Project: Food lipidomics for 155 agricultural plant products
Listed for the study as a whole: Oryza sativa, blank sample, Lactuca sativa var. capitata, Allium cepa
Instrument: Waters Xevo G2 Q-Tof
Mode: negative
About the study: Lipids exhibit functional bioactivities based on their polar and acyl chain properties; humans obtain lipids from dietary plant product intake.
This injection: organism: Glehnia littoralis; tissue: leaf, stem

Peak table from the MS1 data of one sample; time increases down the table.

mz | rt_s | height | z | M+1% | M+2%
177.911 | 449 | 2.5e2 | - | - | -
485.274 | 449 | 4.1e2 | - | - | -
942.743 | 449 | 1.9e2 | - | - | -
299.202 | 450 | 8.0e2 | - | - | -
1231.975 | 450 | 4.5e2 | - | - | -
144.876 | 450 | 4.4e2 | - | - | -
157.929 | 450 | 2.6e2 | - | - | -
134.032 | 450 | 2.5e2 | - | - | -
671.463 | 450 | 7.4e2 | - | - | -
975.812 | 450 | 6.4e2 | - | - | -
145.052 | 450 | 3.2e2 | - | - | -
255.826 | 450 | 2.7e2 | - | - | -
219.845 | 450 | 8.6e2 | - | - | -
699.492 | 450 | 2.6e2 | - | - | -
673.475 | 450 | 5.5e2 | - | - | -
146.965 | 450 | 2.5e2 | - | - | -
976.828 | 451 | 6.1e2 | - | - | -
159.976 | 451 | 3.3e2 | - | - | -
162.839 | 451 | 2.5e2 | - | - | -
243.955 | 451 | 2.3e2 | - | - | -
221.844 | 451 | 5.2e2 | - | - | -
697.488 | 451 | 4.1e2 | - | - | -
955.760 | 451 | 3.7e2 | - | - | -
1054.811 | 451 | 3.4e2 | - | - | -
101.934 | 451 | 2.8e2 | - | - | -
219.848 | 451 | 5.8e2 | - | - | -
107.023 | 451 | 2.8e2 | - | - | -
1053.787 | 451 | 2.3e2 | - | - | -
992.815 | 451 | 5.7e2 | - | - | -
1005.787 | 451 | 3.1e2 | - | - | -
322.715 | 451 | 2.4e2 | - | - | -
962.776 | 452 | 2.4e2 | - | - | -
734.602 | 452 | 2.0e2 | - | - | -
976.818 | 452 | 5.5e2 | - | - | -
1025.778 | 452 | 5.3e2 | - | - | -
142.883 | 452 | 5.0e2 | - | - | -
672.476 | 452 | 4.2e2 | - | - | -
199.807 | 452 | 6.1e2 | - | - | -
1038.809 | 452 | 5.0e2 | - | - | -
320.713 | 452 | 4.0e2 | - | - | -
432.631 | 452 | 3.3e2 | - | - | -
1037.817 | 452 | 2.4e2 | - | - | -
1497.096 | 452 | 2.0e2 | - | - | -
935.737 | 453 | 3.6e2 | - | - | -
1232.981 | 453 | 2.8e2 | - | - | -
255.824 | 453 | 2.5e2 | - | - | -
673.485 | 453 | 4.4e2 | - | - | -
587.467 | 453 | 4.2e2 | - | - | -
119.023 | 453 | 2.4e2 | - | - | -
1028.780 | 453 | 2.1e2 | - | - | -
697.475 | 453 | 6.8e2 | - | - | -
485.285 | 453 | 2.4e2 | - | - | -
219.843 | 453 | 4.4e2 | - | - | -
1052.795 | 453 | 2.4e2 | - | - | -
802.573 | 453 | 2.0e2 | - | - | -
199.803 | 454 | 5.0e2 | - | - | -
961.754 | 454 | 2.6e2 | - | - | -
977.834 | 454 | 2.1e2 | - | - | -
1053.779 | 454 | 2.0e2 | - | - | -
1006.807 | 454 | 2.3e2 | - | - | -
430.627 | 454 | 5.4e2 | - | - | -
1007.796 | 454 | 2.1e2 | - | - | -
993.811 | 454 | 2.0e2 | - | - | -
601.489 | 455 | 4.9e2 | - | - | -
1447.973 | 455 | 2.9e2 | - | - | -
1025.782 | 455 | 2.9e2 | - | - | -
1448.942 | 455 | 4.5e2 | - | - | -
695.464 | 456 | 7.3e2 | - | - | -
746.611 | 456 | 3.3e2 | - | - | -
139.005 | 456 | 2.1e2 | - | - | -
672.470 | 456 | 4.8e2 | - | - | -
144.926 | 456 | 2.3e2 | - | - | -
122.036 | 456 | 2.0e2 | - | - | -
992.813 | 456 | 7.8e2 | - | - | -
673.480 | 456 | 3.8e2 | - | - | -
320.714 | 456 | 2.9e2 | - | - | -
159.979 | 456 | 2.1e2 | - | - | -
191.018 | 456 | 3.2e2 | - | - | -
587.462 | 456 | 3.1e2 | - | - | -
121.042 | 456 | 2.3e2 | - | - | -
134.033 | 457 | 5.4e2 | - | - | -
221.848 | 457 | 2.6e2 | - | - | -
101.931 | 457 | 2.5e2 | - | - | -
792.647 | 457 | 6.9e2 | - | - | -
144.883 | 457 | 5.0e2 | - | - | -
1448.990 | 458 | 3.8e2 | - | - | -
669.456 | 458 | 3.2e2 | - | - | -
146.965 | 458 | 2.2e2 | - | - | -
199.806 | 458 | 5.9e2 | - | - | -
696.476 | 458 | 2.9e2 | - | - | -
142.880 | 458 | 6.4e2 | - | - | -
677.648 | 458 | 5.1e2 | - | - | -
159.975 | 458 | 2.8e2 | - | - | -
956.766 | 458 | 5.6e2 | - | - | -
136.054 | 458 | 4.4e2 | - | - | -
1449.975 | 458 | 2.3e2 | - | - | -
746.602 | 459 | 3.8e2 | - | - | -
1027.776 | 459 | 2.8e2 | - | - | -
148.056 | 459 | 2.3e2 | - | - | -
955.757 | 459 | 7.2e2 | - | - | -
